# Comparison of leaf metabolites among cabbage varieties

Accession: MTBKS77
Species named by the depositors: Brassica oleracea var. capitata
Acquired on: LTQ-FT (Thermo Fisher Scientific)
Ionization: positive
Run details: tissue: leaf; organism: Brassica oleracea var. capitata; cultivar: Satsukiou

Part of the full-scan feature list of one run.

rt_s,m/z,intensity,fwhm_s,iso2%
3098,1146.755,1.0e4,38,-
3098,657.266,7.8e3,8,-
3098,381.028,7.0e3,13,-
3098,307.994,6.3e3,19,-
3098,702.487,5.5e3,10,-
3100,885.554,2.7e4,73,-
3100,794.505,1.6e4,8,-
3100,539.618,1.1e4,8,-
3100,733.537,7.4e3,14,-
3100,733.596,6.8e3,27,-
3102,570.458,1.8e4,46,-
3102,617.514,1.2e4,36,-
3102,235.186,1.2e4,65,-
3102,810.437,1.1e4,40,-
3104,641.271,1.6e4,89,-
3106,376.021,2.9e4,27,-
3106,380.025,1.2e4,14,-
3106,766.315,1.1e4,19,-
3106,376.051,9.9e3,112,-
3106,595.472,7.9e3,8,-
3108,780.527,2.6e4,11,-
3108,378.018,2.4e4,29,-
3108,625.276,2.1e4,58,-
3108,811.920,1.9e4,84,-
3108,886.557,1.5e4,42,-
3108,235.173,1.5e4,17,-
3108,625.458,1.2e4,25,-
3108,818.913,8.6e3,36,-
3110,1123.752,4.0e4,283,-
3110,1125.762,1.4e4,32,-
3110,1450.951,9.6e3,44,-
3112,309.998,3.9e4,36,37
3112,1125.613,2.4e4,71,-
3112,377.032,2.1e4,31,-
3112,666.604,1.7e4,47,-
3112,1101.613,1.1e4,25,-
3112,1088.520,1.0e4,36,-
3112,382.037,7.2e3,34,-
3112,628.172,6.8e3,21,-
3113,999.559,3.0e4,21,-
3113,740.523,1.6e4,40,-
3113,865.658,1.6e4,27,-
3113,1123.794,1.4e4,110,-
3113,1444.405,1.3e4,29,-
3113,1140.698,9.7e3,54,-
3113,640.287,9.6e3,23,-
3113,497.111,9.5e3,21,-
3113,391.274,7.8e3,15,-
3115,1319.768,2.0e4,128,-
3115,526.432,1.7e4,29,-
3115,851.253,1.7e4,7,-
3115,1039.797,1.1e4,21,-
3115,1140.505,8.8e3,30,-
3115,380.047,7.6e3,29,-
3115,611.262,6.4e3,13,-
3117,1369.384,2.2e4,63,-
3117,768.313,1.4e4,15,-
3117,1015.795,9.5e3,29,-
3117,379.047,7.7e3,61,-
3119,796.522,2.9e4,11,-
3119,1125.725,1.8e4,21,-
3119,998.290,1.2e4,69,-
3119,956.567,7.3e3,12,-
3121,376.021,2.5e4,21,-
3121,609.238,1.1e4,112,-
3121,1124.798,1.0e4,97,-
3121,1295.764,7.4e3,15,-
3121,376.055,5.3e3,19,-
3123,842.694,2.0e4,27,-
3123,1124.537,1.9e4,80,-
3123,1125.613,1.9e4,25,-
3123,1368.384,1.7e4,88,-
3123,716.523,1.1e4,42,-
3123,1123.826,8.5e3,12,-
3123,537.150,7.7e3,19,-
3123,1139.505,6.1e3,23,-
3125,842.653,2.5e4,30,-
3125,482.405,1.8e4,36,-
3125,610.296,1.3e4,63,-
3125,704.210,1.3e4,10,-
3125,307.996,6.7e3,19,-
3127,956.631,4.6e4,28,24
3127,961.586,1.5e4,25,-
3127,1118.765,1.3e4,15,-
3127,1014.500,1.1e4,40,-
3127,309.004,8.9e3,23,-
3127,1101.765,7.5e3,21,-
3127,381.027,6.6e3,53,-
3129,1231.749,2.0e4,34,-
3129,1127.693,1.6e4,61,-
3129,727.335,8.5e3,33,-
3129,610.307,7.0e3,58,-
3131,842.627,2.8e4,66,-
3131,1134.747,1.3e4,25,-
3131,880.628,9.6e3,41,-
3131,842.591,9.0e3,38,-
3131,726.300,5.5e3,15,-
3133,1114.726,1.2e4,27,-
3133,925.272,1.0e4,45,-
3133,843.698,9.9e3,17,-
3133,1119.769,6.9e3,37,-
3134,308.000,4.0e4,15,-
3134,309.997,2.8e4,10,-
3134,1372.381,1.7e4,36,-
3134,352.321,1.1e4,17,-
3136,843.629,1.7e4,40,-
3136,778.229,1.4e4,25,-
3136,541.281,1.2e4,15,-
3136,843.656,1.0e4,72,-
3136,1443.402,1.0e4,24,-
3136,810.452,7.5e3,13,-
3136,540.622,6.2e3,8,-
3138,1139.573,1.9e4,58,-
3138,469.400,1.4e4,22,-
3138,1219.780,1.3e4,24,-
3138,1495.767,1.3e4,15,-
3138,1451.954,1.2e4,42,-
3138,494.121,1.1e4,20,-
3138,1022.770,1.0e4,15,-
3138,223.530,7.9e3,11,-
3140,1232.251,1.4e4,26,-
3142,397.383,1.6e4,67,-
3142,1102.635,7.8e3,14,-
3144,309.997,3.1e4,13,-
3146,778.511,2.7e4,9,-
3146,864.655,2.3e4,55,-
3146,729.446,1.2e4,26,-
3146,1139.731,9.5e3,137,-
3147,1123.534,2.8e4,112,-
3147,1370.382,2.7e4,182,-
3147,783.466,1.8e4,7,-
3147,796.584,9.4e3,14,-
3147,686.483,8.9e3,45,-
3147,799.440,8.2e3,9,-
3149,308.000,3.9e4,18,-
3149,615.498,3.8e4,48,-
3149,1385.823,1.2e4,22,-
3151,850.252,2.2e4,129,-
3151,608.269,1.8e4,28,-
3151,1383.399,1.3e4,34,-
3151,1444.404,9.8e3,21,-
3151,1126.623,8.6e3,19,-
3151,780.530,8.3e3,13,-
3153,799.534,2.5e4,29,-
3153,815.507,1.4e4,25,-
3153,1088.521,1.2e4,12,-
3153,607.248,9.7e3,27,-
3153,1382.399,8.0e3,22,-
3153,1014.795,7.8e3,15,-
3154,1105.668,4.1e4,289,30
3154,724.371,2.4e4,30,-
3154,738.507,1.5e4,53,-
3154,235.186,9.6e3,40,-
3154,1373.381,9.2e3,15,-
3156,1015.498,1.1e4,12,-
3156,223.532,1.0e4,26,-
3156,794.534,1.0e4,27,-
3156,382.036,6.8e3,16,-
3156,1083.616,5.5e3,21,-
3158,608.316,6.9e3,22,-
3159,608.307,1.3e4,27,-
3159,1386.829,1.3e4,18,-
3159,1231.245,1.2e4,6,-
3159,311.995,1.2e4,51,-
3159,725.374,1.1e4,16,-
3164,309.997,3.1e4,8,-
3164,378.018,1.6e4,39,-
3164,1495.761,1.6e4,73,-
3164,607.313,1.6e4,27,-
3164,702.538,6.5e3,25,-
3166,704.210,1.5e4,15,-
3166,842.695,9.9e3,13,-
3167,1121.642,2.1e4,170,-
3167,555.175,1.2e4,70,-
3167,607.281,9.9e3,12,-
3167,1140.737,8.0e3,53,-
3167,381.040,5.9e3,10,-
3167,235.170,5.8e3,29,-
3169,382.029,2.9e4,21,-
3169,429.372,7.6e3,7,-
3169,726.537,5.7e3,13,-
3171,376.022,2.1e4,36,-
3171,1140.577,1.4e4,170,-
3171,1119.654,1.0e4,48,-
3171,1140.698,1.0e4,57,-
3171,380.025,8.7e3,12,-
3171,1125.543,7.8e3,42,-
3172,235.165,1.9e4,8,-
3172,865.657,6.8e3,22,-
3174,379.034,2.2e4,139,-
3174,738.507,1.5e4,64,-
3174,430.371,1.4e4,63,-
3174,1383.400,1.2e4,43,-
3174,1014.499,1.2e4,37,-
3174,1020.755,9.7e3,10,-
3174,802.561,9.1e3,17,-
3176,1385.399,1.2e4,37,-
3176,612.208,1.1e4,10,-
3176,1123.825,8.3e3,37,-
3177,308.000,3.9e4,35,73
3177,817.661,3.0e4,48,-
3177,778.512,2.0e4,17,-
3177,235.186,1.0e4,16,-
3177,810.939,8.3e3,64,-
3177,926.269,8.0e3,12,-
3179,776.233,1.7e4,140,-
3179,643.588,1.3e4,15,-
3179,997.766,8.6e3,31,-
3179,810.454,5.9e3,15,-
3179,628.172,5.8e3,22,-
3181,702.214,4.0e4,122,-
3181,816.614,7.8e3,59,-
3181,382.035,6.5e3,14,-
3181,1141.705,5.7e3,16,-
3182,1000.290,4.8e3,14,-
3184,1124.757,2.6e4,260,-
3184,726.391,1.2e4,97,-
3184,816.639,9.7e3,47,-
3184,391.284,8.7e3,31,-
3184,377.050,7.0e3,22,-
3184,1089.521,6.6e3,18,-
3184,381.027,6.1e3,16,-
3184,1141.580,6.0e3,18,-
3186,1139.574,2.0e4,105,-
3186,223.534,1.2e4,27,-
3186,818.915,1.1e4,33,-
3186,1126.624,7.0e3,23,-
3186,495.097,5.7e3,16,-
3188,429.372,1.6e4,24,-
3188,379.047,1.1e4,34,-
3188,810.437,1.0e4,63,-
3188,1118.765,8.9e3,23,-
3188,235.186,7.2e3,12,-
3190,728.366,2.5e4,42,-
3190,1123.505,1.2e4,127,-
3190,494.120,1.2e4,79,-
3190,672.525,8.9e3,40,-
3190,1124.798,8.2e3,14,-
3191,235.165,2.9e4,39,-
3191,1372.381,1.4e4,53,-
3191,1019.750,1.2e4,33,-
3193,609.292,3.0e4,22,-
3193,309.997,2.8e4,9,-
3193,496.117,1.3e4,47,-
3193,1088.521,9.3e3,80,-
3193,1126.729,5.4e3,18,-
3195,235.166,2.7e4,13,-
3195,630.191,7.7e3,18,-
3199,731.462,1.9e4,36,-
3199,1122.645,1.8e4,43,-
3199,1444.403,9.3e3,40,-
3199,1021.767,8.7e3,33,-
3199,716.523,7.5e3,13,-
3199,1120.647,6.2e3,15,-
3200,726.327,3.0e4,103,-
3200,469.354,2.5e4,108,-
3200,924.272,1.2e4,33,-
3200,430.375,1.0e4,15,-
3200,1140.734,6.3e3,37,-
3202,609.269,1.8e4,22,-
3202,352.259,1.3e4,99,-
3202,852.250,1.1e4,27,-
3202,1139.617,1.1e4,24,-
3204,825.545,1.1e4,54,-
3204,726.470,8.6e3,13,-
3206,223.530,1.0e4,7,-
3206,1105.582,6.6e3,22,-
3208,382.029,3.0e4,60,-
3208,728.366,2.1e4,46,-
3208,397.383,1.0e4,15,-
3208,777.234,8.7e3,58,-
3210,1219.779,1.5e4,42,-
3210,729.447,1.4e4,67,-
3210,999.289,1.2e4,16,-
3210,1121.733,1.0e4,47,-
3210,997.766,8.6e3,11,-
3210,381.026,4.6e3,24,-
3211,1089.516,7.2e3,11,-
3211,1124.513,5.7e3,20,-
3213,308.000,3.7e4,18,-
3213,235.165,2.9e4,11,-
3213,727.328,1.3e4,53,-
3213,724.509,6.9e3,16,-
3215,236.177,1.1e4,22,-
3215,925.272,1.1e4,15,-
3215,1165.153,1.0e4,29,-
3215,727.336,8.1e3,33,-
3215,716.523,8.1e3,16,-
3215,730.450,7.5e3,18,-
3217,729.526,1.5e4,87,-
3217,1384.399,1.2e4,94,-
3217,1101.764,6.6e3,13,-
3219,379.034,1.5e4,65,-
3219,726.344,1.0e4,29,-
3219,728.509,9.4e3,25,-
3220,1118.764,5.1e3,13,-
3222,824.555,2.4e4,20,92
3222,497.111,1.7e4,89,-
3222,599.410,1.5e4,11,-
3222,708.467,1.4e4,82,-
3222,223.531,7.9e3,29,-
3222,1102.637,7.3e3,13,-
3224,727.349,8.0e3,18,-
3224,610.306,7.3e3,26,-
3224,493.109,5.9e3,15,-
3226,1294.759,1.3e4,40,-
3226,541.281,1.1e4,29,-
3228,309.998,2.3e4,15,-
3228,740.523,9.8e3,50,-
3228,1126.729,7.2e3,22,-
3228,707.432,5.9e3,13,-
3230,1139.694,1.2e4,16,-
3230,1295.367,7.8e3,15,-
3230,1385.396,7.2e3,7,-
3231,308.000,3.1e4,22,-
3231,628.499,1.5e4,42,-
3231,1125.541,1.0e4,37,-
3231,641.271,9.5e3,22,-
3231,724.458,8.3e3,33,-
3233,380.040,2.1e4,29,-
3235,802.559,1.5e4,75,-
3235,1383.396,1.1e4,18,-
3235,223.536,1.0e4,17,-
3237,309.997,2.9e4,42,-
3237,584.473,1.8e4,11,-
3237,1139.618,1.2e4,15,-
3237,223.534,9.9e3,39,-
3239,780.554,1.3e4,20,-
3241,1065.638,9.6e3,26,-
3242,1165.658,7.3e3,22,-
3242,495.122,4.8e3,13,-
3244,378.018,1.2e4,19,-
3244,1123.793,1.1e4,58,-
3244,1114.729,8.3e3,35,-
3246,381.035,3.5e4,24,-
3246,925.271,8.6e3,18,-
3248,818.915,1.2e4,24,-
3248,1294.759,9.8e3,49,-
3250,1495.754,1.5e4,78,-
3250,1444.406,1.3e4,13,-
3250,828.577,1.1e4,83,-
3250,376.051,6.6e3,68,-
3250,826.544,5.7e3,17,-
3252,378.048,8.2e3,30,-
3252,608.268,8.2e3,11,-
3252,1124.510,7.1e3,17,-
3252,1141.576,5.7e3,32,-
3252,810.455,5.4e3,21,-
3252,382.037,5.2e3,20,-
3254,308.000,3.2e4,15,-
3254,851.252,1.4e4,55,-
3254,540.447,1.2e4,19,-
3256,824.543,1.8e4,93,-
3256,771.502,1.7e4,25,-
3256,378.018,1.1e4,13,-
3256,885.553,1.0e4,55,-
3256,716.566,9.6e3,19,-
3256,766.507,7.5e3,17,-
3256,1124.798,7.4e3,21,-
3256,1014.499,7.3e3,13,-
3257,266.232,1.6e4,19,-
3257,587.467,1.4e4,21,-
3257,1000.289,8.4e3,28,-
3259,924.272,1.1e4,49,-
3259,1123.824,5.9e3,30,-
3261,235.165,2.4e4,11,-
3261,496.421,1.2e4,21,-
3261,1443.405,1.0e4,19,-
3261,1101.634,8.7e3,19,-
3261,726.343,8.0e3,26,-
3263,309.997,2.3e4,30,-
3263,266.232,1.4e4,19,-
3263,612.208,9.9e3,28,-
3263,269.814,9.6e3,25,-
3263,237.187,8.5e3,40,-
3263,1085.693,8.0e3,66,-
3263,1126.605,5.1e3,28,-
3263,1118.794,4.4e3,11,-
3265,844.689,2.6e4,68,-
3265,282.279,2.1e4,13,-
3265,539.629,1.2e4,17,-
3265,827.563,1.0e4,15,-
3265,926.268,9.9e3,15,-
3265,1088.521,8.8e3,36,-
3265,359.751,8.6e3,13,-
3267,376.022,1.6e4,34,-
3269,1320.774,1.1e4,32,-
3269,610.296,8.4e3,40,-
3269,1102.635,5.9e3,30,-
3269,381.041,5.4e3,23,-
3271,926.585,2.8e4,17,-
3271,496.117,1.0e4,38,-
3271,539.613,8.9e3,25,-
3271,1444.403,7.0e3,15,-
3273,378.018,1.0e4,8,-
3273,1120.652,8.6e3,13,-
3273,842.624,7.4e3,60,-
3273,1060.511,5.6e3,19,-
3273,235.192,3.7e3,21,-
3274,1139.581,1.3e4,11,-
